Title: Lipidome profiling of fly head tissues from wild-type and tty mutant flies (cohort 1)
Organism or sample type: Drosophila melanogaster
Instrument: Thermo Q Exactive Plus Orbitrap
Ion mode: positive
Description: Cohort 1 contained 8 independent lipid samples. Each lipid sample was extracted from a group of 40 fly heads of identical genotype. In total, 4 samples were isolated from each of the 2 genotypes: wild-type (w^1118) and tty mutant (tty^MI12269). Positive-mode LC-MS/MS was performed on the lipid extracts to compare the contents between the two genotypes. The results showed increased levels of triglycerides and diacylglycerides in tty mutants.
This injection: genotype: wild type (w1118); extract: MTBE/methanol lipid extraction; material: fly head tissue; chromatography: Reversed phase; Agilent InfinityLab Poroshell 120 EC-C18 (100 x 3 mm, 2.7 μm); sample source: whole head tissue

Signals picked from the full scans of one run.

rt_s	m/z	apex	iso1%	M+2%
768	366.373	1.6e6	-	-
768	693.526	6.1e5	31	-
770	662.475	1.5e7	-	-
770	712.491	9.3e6	-	-
770	742.538	1.8e6	-	-
770	664.482	1.4e6	19	-
770	714.497	7.6e5	-	-
770	880.591	6.7e6	47	15
770	603.535	4.5e6	46	10
770	833.573	5.6e5	36	-
771	863.564	3.1e6	51	16
771	733.547	2.9e6	16	2
771	752.520	2.8e6	43	-
771	465.394	7.6e5	-	-
772	555.445	6.2e5	23	-
773	696.541	9.3e5	50	12
773	730.538	1.4e8	46	12
773	780.554	4.2e7	50	13
773	500.431	7.5e6	34	6
773	568.457	2.3e6	38	-
773	554.441	1.8e6	-	-
773	810.525	1.5e6	47	-
773	802.535	7.2e5	-	-
774	788.543	3.9e7	46	12
774	488.431	8.0e5	33	10
775	792.575	7.8e5	61	14
775	647.512	1.5e6	36	9
776	718.538	6.9e6	-	-
776	677.523	5.7e6	37	-
776	700.492	7.5e5	56	-
776	720.545	7.4e5	23	-
777	790.522	1.3e6	48	-
777	710.473	9.5e5	-	-
778	719.542	2.9e6	-	-
780	760.488	1.5e6	46	12
780	738.507	7.7e7	46	12
780	688.491	4.9e7	43	10
780	659.512	1.5e7	39	9
780	550.629	1.0e7	41	9
781	756.554	1.7e8	47	12
